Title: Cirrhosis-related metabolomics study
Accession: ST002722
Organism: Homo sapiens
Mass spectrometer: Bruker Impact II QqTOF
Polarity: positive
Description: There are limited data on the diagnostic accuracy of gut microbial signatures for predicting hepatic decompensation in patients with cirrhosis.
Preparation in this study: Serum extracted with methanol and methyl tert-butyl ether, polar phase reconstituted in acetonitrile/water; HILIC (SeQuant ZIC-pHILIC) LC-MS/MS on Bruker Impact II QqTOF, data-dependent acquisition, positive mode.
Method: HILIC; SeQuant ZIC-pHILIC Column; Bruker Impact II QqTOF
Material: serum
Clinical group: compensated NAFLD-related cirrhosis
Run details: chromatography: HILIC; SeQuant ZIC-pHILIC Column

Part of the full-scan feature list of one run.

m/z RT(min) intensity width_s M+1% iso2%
125.071 16.51 4.2e2 11 - -
435.226 16.60 8.1e2 18 - -
190.137 16.60 1.2e3 9 - -
177.061 16.63 7.5e2 15 - -
315.231 16.70 6.0e2 5 - -
309.151 16.70 4.7e2 8 - -
287.168 16.72 6.2e2 15 - -
337.170 16.75 6.8e2 10 - -
169.095 16.75 3.7e2 5 - -
119.091 16.78 6.3e2 5 - -
307.209 16.86 7.2e2 5 - -
315.232 16.86 6.3e2 14 - -
83.021 16.88 1.7e3 18 - -
157.017 16.88 1.0e3 23 - -
311.201 16.91 6.3e2 10 - -
246.208 16.97 1.1e3 10 - -
127.098 16.97 6.1e2 8 - -
349.230 16.99 2.7e3 10 - -
545.325 17.01 1.3e3 7 - -
140.068 17.03 1.4e3 11 - -
292.197 17.03 1.4e3 13 - -
393.194 17.03 1.2e3 8 - -
158.093 17.03 1.2e3 11 - -
82.026 17.03 6.5e2 14 - -
415.178 17.08 1.2e3 8 - -
262.982 17.08 7.4e2 68 - -
369.073 17.13 2.0e3 12 - -
615.082 17.13 1.6e3 15 - -
240.968 17.13 1.5e3 15 - -
138.053 17.13 7.1e2 14 - -
344.985 17.13 5.6e2 68 - -
780.995 17.18 2.0e3 15 - -
821.996 17.18 1.5e3 18 58 -
739.993 17.18 1.4e3 15 - -
711.103 17.18 1.3e3 15 - -
180.075 17.18 1.1e3 15 - -
978.995 17.18 1.0e3 56 - -
629.098 17.23 2.4e3 21 25 -
747.504 17.23 1.9e3 51 - -
896.994 17.23 1.2e3 30 - -
945.008 17.23 1.1e3 21 - -
903.999 17.23 1.0e3 24 - -
665.500 17.23 9.7e2 30 - -
654.056 17.23 9.5e2 21 - -
177.061 17.23 6.6e2 32 - -
419.992 17.28 2.7e3 53 - -
952.513 17.28 1.3e3 39 92 -
736.062 17.28 9.4e2 15 - -
624.498 17.28 5.2e2 44 - -
870.509 17.33 1.5e3 51 - -
838.683 17.33 1.1e3 39 - -
104.957 17.33 1.1e3 36 - -
590.506 17.33 7.5e2 51 - -
777.066 17.33 7.3e2 15 - -
806.345 17.33 5.6e2 33 - -
994.011 17.38 1.6e3 51 - -
529.025 17.38 6.7e2 36 - -
998.351 17.38 4.3e2 27 - -
920.350 17.44 1.7e3 39 - -
436.013 17.44 1.1e3 42 - -
943.013 17.44 8.9e2 36 - -
256.988 17.44 8.8e2 45 - -
997.687 17.44 7.3e2 33 - -
888.678 17.44 6.3e2 30 - -
986.512 17.44 5.9e2 21 - -
83.047 17.44 4.7e2 44 - -
833.679 17.44 4.6e2 24 - -
952.358 17.49 2.3e3 33 - -
893.020 17.49 2.0e3 33 - -
829.507 17.49 1.9e3 51 155 -
870.355 17.49 1.9e3 33 - -
952.693 17.49 1.5e3 27 - -
205.006 17.49 1.2e3 45 - -
975.353 17.49 1.2e3 36 - -
585.000 17.49 1.1e3 30 - -
975.688 17.49 1.0e3 27 - -
632.009 17.49 9.8e2 36 - -
165.013 17.49 9.3e2 41 - -
921.025 17.49 8.7e2 15 - -
916.010 17.49 8.7e2 24 - -
549.005 17.49 8.3e2 42 - -
893.684 17.49 7.6e2 33 - -
611.024 17.49 7.0e2 33 - -
866.354 17.49 6.7e2 24 - -
625.984 17.49 4.8e2 30 - -
861.341 17.49 4.5e2 21 - -
979.696 17.54 2.0e3 27 27 -
925.361 17.54 1.8e3 27 - -
947.686 17.54 1.7e3 33 93 -
911.512 17.54 1.5e3 48 119 -
920.688 17.54 1.3e3 39 - -
1002.356 17.54 1.3e3 39 95 -
843.347 17.54 1.3e3 30 - -
816.013 17.54 9.7e2 24 - -
970.353 17.54 8.6e2 39 101 -
783.681 17.54 8.3e2 30 - -
173.984 17.54 7.5e2 36 - -
474.009 17.54 7.0e2 12 - -
913.013 17.54 6.9e2 33 - -
943.349 17.54 6.8e2 39 - -
871.998 17.54 5.9e2 38 - -
508.993 17.54 5.5e2 30 - -
515.305 17.54 5.4e2 24 - -
788.690 17.54 4.5e2 21 - -
590.003 17.59 2.4e3 51 - -
556.009 17.59 2.4e3 33 - -
897.689 17.59 2.0e3 33 96 -
865.686 17.59 1.8e3 33 - -
980.025 17.59 1.6e3 30 - -
838.351 17.59 1.5e3 33 - -
870.690 17.59 1.4e3 33 100 -
843.358 17.59 1.4e3 36 - -
980.362 17.59 1.3e3 30 - -
915.678 17.59 1.1e3 26 - -
682.019 17.59 1.1e3 39 - -
866.017 17.59 1.0e3 36 - -
283.014 17.59 9.2e2 47 - -
788.346 17.59 7.8e2 30 - -
707.985 17.59 6.3e2 30 - -
201.011 17.59 6.0e2 27 - -
943.688 17.59 5.0e2 33 - -
889.006 17.59 4.6e2 26 - -
186.976 17.64 1.8e3 30 - -
893.351 17.64 1.4e3 33 - -
269.122 17.64 1.3e3 33 - -
925.693 17.64 9.8e2 30 - -
556.511 17.64 7.1e2 30 - -
837.518 17.64 6.9e2 33 - -
839.020 17.64 6.9e2 33 - -
679.208 17.64 6.5e2 30 - -
811.347 17.64 6.3e2 30 - -
269.208 17.64 5.7e2 27 - -
597.189 17.64 5.1e2 24 - -
995.010 17.64 5.0e2 39 - -
953.359 17.64 4.6e2 21 - -
952.006 17.68 2.1e3 48 - -
975.021 17.68 1.7e3 36 30 -
623.997 17.68 1.6e3 41 - -
811.015 17.68 1.4e3 33 - -
584.992 17.68 1.2e3 36 - -
815.685 17.68 1.1e3 30 - -
596.941 17.68 8.2e2 20 - -
420.994 17.68 8.2e2 48 - -
228.985 17.68 7.8e2 39 - -
878.519 17.68 7.5e2 27 - -
447.020 17.68 6.1e2 36 - -
993.512 17.73 1.0e3 48 - -
921.013 17.73 9.0e2 30 - -
543.983 17.73 8.9e2 18 - -
815.996 17.73 6.7e2 14 - -
119.008 17.73 5.1e2 33 - -
888.346 17.78 9.1e2 42 - -
998.016 17.78 7.3e2 39 - -
960.520 17.78 5.7e2 39 - -
919.510 17.78 5.5e2 12 - -
985.999 17.83 9.4e2 51 - -
163.035 17.83 9.2e2 62 - -
707.004 17.83 6.9e2 14 - -
404.972 17.88 1.1e3 26 - -
862.994 17.88 9.0e2 41 - -
796.504 17.88 7.0e2 17 - -
810.003 17.93 2.0e3 12 - -
885.006 17.93 1.6e3 12 - -
851.008 17.93 1.3e3 12 - -
590.997 17.93 7.4e2 20 - -
720.997 17.97 2.4e3 12 - -
728.002 17.97 2.3e3 12 - -
645.998 17.97 1.8e3 12 - -
769.004 17.97 1.8e3 15 - -
795.990 17.97 1.4e3 12 - -
672.989 17.97 1.2e3 12 - -
940.995 18.02 1.9e3 18 - -
728.987 18.02 1.3e3 15 - -
687.983 18.02 1.3e3 18 - -
653.986 18.02 9.5e2 12 - -
874.968 18.07 2.3e3 15 - -
736.973 18.07 1.4e3 12 - -
584.950 18.07 1.1e3 24 - -
830.963 18.07 1.1e3 15 - -
956.972 18.07 1.0e3 18 - -
860.957 18.12 1.9e3 18 43 -
188.954 18.12 1.8e3 32 - -
729.961 18.12 8.8e2 15 - -
912.972 18.12 5.9e2 18 - -
450.979 18.17 2.7e3 24 - -
352.959 18.17 1.6e3 26 - -
106.951 18.17 1.3e3 36 - -
748.959 18.17 1.3e3 18 - -
764.937 18.17 1.3e3 18 - -
890.938 18.17 1.0e3 15 - -
288.928 18.17 8.4e2 25 - -
942.954 18.17 8.4e2 18 - -
703.958 18.17 7.9e2 12 - -
272.957 18.17 6.5e2 12 - -
712.920 18.22 2.1e3 21 - -
502.950 18.22 1.9e3 29 - -
682.929 18.22 1.6e3 18 - -
808.935 18.22 1.4e3 21 - -
794.924 18.22 1.4e3 23 - -
742.908 18.22 1.4e3 20 - -
646.928 18.22 1.1e3 12 - -
420.945 18.22 7.9e2 28 - -
256.941 18.22 7.1e2 28 - -
958.933 18.22 6.7e2 12 - -
892.894 18.22 6.4e2 15 - -
824.914 18.22 5.5e2 18 - -
630.916 18.27 2.7e3 20 20 34
600.928 18.27 1.7e3 21 - -
436.921 18.27 1.1e3 26 - -
780.909 18.27 1.0e3 15 - -
714.915 18.27 8.1e2 18 - -
518.924 18.32 1.9e3 23 - -
578.903 18.32 1.7e3 23 - -
318.918 18.32 1.7e3 23 - -
660.908 18.32 1.6e3 20 - -
496.900 18.32 1.5e3 23 - -
728.894 18.32 1.4e3 14 - -
646.889 18.32 1.3e3 23 - -
616.902 18.32 1.3e3 20 - -
698.907 18.32 1.2e3 17 - -
236.915 18.32 9.6e2 23 - -
580.864 18.32 8.0e2 18 - -
400.921 18.32 7.0e2 21 - -
812.890 18.32 4.7e2 12 - -
684.892 18.32 4.1e2 17 - -
564.886 18.37 2.0e3 20 - -
368.934 18.37 1.9e3 27 - -
534.898 18.37 1.7e3 22 - -
452.894 18.37 1.2e3 21 - -
550.873 18.37 1.1e3 20 - -
714.878 18.37 9.4e2 21 - -
468.909 18.37 8.5e2 21 - -
304.902 18.37 7.9e2 21 - -
744.863 18.37 5.7e2 12 - -
384.907 18.41 1.5e3 22 - -
332.893 18.41 1.0e3 19 - -
566.888 18.41 9.4e2 15 - -
632.873 18.41 8.6e2 23 - -
520.883 18.41 7.2e2 17 - -
414.897 18.46 1.1e3 20 - -
318.877 18.46 8.6e2 18 - -
468.869 18.46 7.6e2 15 - -
288.889 18.47 8.0e2 21 - -
302.904 18.47 2.6e3 22 - -
124.923 18.47 1.2e3 27 - -
662.864 18.47 8.4e2 15 - -
484.887 18.47 8.3e2 13 - -
272.913 18.47 8.1e2 6 - -
140.937 18.47 5.6e2 20 - -
618.855 18.49 4.7e2 11 - -
284.163 18.49 4.1e2 5 - -
204.928 18.50 2.0e3 27 - -
482.884 18.50 1.3e3 19 - -
566.844 18.50 4.4e2 16 - -
400.882 18.51 7.6e2 8 - -
82.026 18.53 4.7e2 5 - -
204.970 18.55 6.8e2 3 - -
217.037 18.55 3.8e2 4 - -
156.043 18.55 2.3e3 42 - -
220.901 18.56 9.9e2 18 - -
302.946 18.56 7.0e2 5 - -
112.896 18.57 4.4e2 4 - -
105.996 18.58 6.2e2 5 - -
90.977 18.59 7.0e2 4 - -
272.915 18.59 5.9e2 6 - -
284.161 18.62 5.3e2 3 - -
73.065 18.67 5.6e2 7 - -
270.956 18.73 4.4e2 2 - -
217.037 18.73 4.2e2 2 - -
112.896 18.75 5.2e2 8 - -
175.028 18.77 6.7e2 8 - -
311.198 18.78 6.0e2 7 - -
311.202 18.86 5.9e2 6 - -
217.038 18.88 6.1e2 8 - -
315.231 18.89 4.5e2 7 - -
147.113 18.92 5.5e2 3 - -
175.028 18.93 6.4e2 2 - -
246.206 18.99 9.3e2 47 - -
186.996 19.03 8.1e2 18 - -
112.896 19.04 6.0e2 7 - -
329.212 19.04 5.0e2 8 - -
82.026 19.07 1.0e3 38 - -
147.112 19.07 5.0e2 3 - -
125.072 19.07 4.6e2 6 - -
173.984 19.07 4.3e2 4 - -
177.007 19.12 6.4e2 7 - -
311.199 19.16 6.8e2 17 - -
315.232 19.18 7.5e2 27 - -
329.209 19.19 5.1e2 6 - -
158.997 19.19 7.1e2 15 - -
125.070 19.20 5.4e2 4 - -
147.114 19.20 5.2e2 6 - -
90.975 19.21 5.8e2 3 - -
175.118 19.24 4.1e2 2 - -
120.966 19.25 7.7e2 4 - -
311.200 19.29 7.5e2 24 - -
217.038 19.29 6.2e2 14 - -
73.065 19.32 4.8e2 4 - -
116.986 19.32 4.2e2 9 - -
125.072 19.34 4.5e2 5 - -
116.070 19.39 4.8e2 5 - -
329.211 19.40 6.0e2 6 - -
177.008 19.41 4.9e2 6 - -
173.985 19.44 1.0e3 10 - -
175.119 19.44 6.7e2 11 - -
315.233 19.44 6.6e2 6 - -
173.987 19.52 5.0e2 4 - -
262.982 19.54 4.0e2 7 - -
175.028 19.55 8.3e2 43 - -
147.114 19.55 5.1e2 5 - -
217.038 19.57 6.5e2 12 - -
73.065 19.57 5.2e2 6 - -
156.043 19.58 4.3e2 4 - -
116.987 19.59 5.8e2 8 - -
158.996 19.63 3.9e2 4 - -
217.038 19.65 5.7e2 4 - -
315.231 19.70 7.5e2 16 - -
73.064 19.70 6.2e2 8 - -
140.069 19.73 1.1e3 8 - -
116.986 19.73 3.7e2 3 - -
175.120 19.76 5.4e2 9 - -
158.996 19.78 6.7e2 7 - -
173.986 19.78 6.4e2 5 - -
329.211 19.82 4.9e2 4 - -
217.038 19.92 5.5e2 11 - -
311.199 19.93 8.8e2 19 - -
246.204 19.95 6.3e2 3 - -
235.050 19.96 3.6e2 4 - -
315.232 20.00 8.6e2 8 - -
175.028 20.03 8.4e2 34 - -
116.986 20.05 6.3e2 9 - -
147.113 20.06 4.0e2 3 - -
173.984 20.12 5.6e2 3 - -
158.996 20.14 6.7e2 24 - -
329.211 20.14 6.5e2 9 - -
177.007 20.15 4.8e2 9 - -
311.199 20.16 7.1e2 17 - -
173.986 20.21 5.8e2 4 - -
116.987 20.24 6.2e2 6 - -
177.007 20.24 5.5e2 4 - -
315.231 20.27 7.6e2 14 - -
140.069 20.29 6.2e2 3 - -
125.071 20.32 7.3e2 5 - -
140.069 20.34 7.5e2 34 - -
116.986 20.35 5.1e2 12 - -
173.986 20.39 6.4e2 7 - -
311.201 20.40 8.0e2 10 - -
329.211 20.40 5.2e2 2 - -
217.038 20.40 6.8e2 22 - -
158.997 20.46 7.9e2 18 - -
163.019 20.48 5.2e2 4 - -
177.007 20.50 5.4e2 4 - -
219.053 20.51 4.8e2 5 - -
173.985 20.54 4.1e2 3 - -
217.039 20.60 8.1e2 15 - -
246.206 20.65 9.0e2 38 - -
163.018 20.66 9.1e2 3 - -
219.053 20.70 4.6e2 6 - -
173.985 20.74 5.7e2 11 - -
311.199 20.75 8.4e2 28 - -
116.986 20.76 8.0e2 2 - -
329.209 20.77 5.1e2 6 - -
128.070 20.79 5.3e2 3 - -
73.064 20.81 6.2e2 6 - -
305.966 20.82 5.0e2 5 - -
175.028 20.83 8.3e2 22 - -
246.205 20.86 8.5e2 2 - -
98.975 20.87 1.9e3 60 - -
329.209 20.88 5.3e2 2 - -
175.118 20.91 3.9e2 4 - -
116.986 20.93 6.4e2 8 - -
73.065 20.96 4.5e2 3 - -
177.008 20.97 4.9e2 9 - -
219.054 20.98 4.0e2 4 - -
305.968 20.98 5.7e2 2 - -
116.987 21.06 6.3e2 4 - -
305.965 21.06 5.2e2 4 - -
329.210 21.12 6.2e2 6 - -
246.206 21.12 6.1e2 10 - -
173.985 21.12 5.7e2 4 - -
311.200 21.12 9.5e2 17 - -
116.986 21.15 5.4e2 4 - -
219.053 21.15 4.3e2 4 - -
158.997 21.18 1.1e3 20 - -
163.018 21.19 6.4e2 20 - -
175.028 21.22 1.2e3 20 - -
305.967 21.24 4.2e2 3 - -
73.064 21.27 4.0e2 4 - -
140.069 21.27 6.1e2 4 - -
82.026 21.31 8.6e2 17 - -
217.038 21.31 8.5e2 14 - -
311.200 21.33 6.5e2 3 - -
116.986 21.33 5.0e2 9 - -
177.007 21.41 4.6e2 5 - -
305.965 21.43 5.9e2 2 - -
140.069 21.43 5.6e2 8 - -
177.007 21.44 6.6e2 21 - -
329.210 21.45 6.7e2 10 - -
163.018 21.45 6.6e2 10 - -
132.102 21.48 3.9e2 2 - -
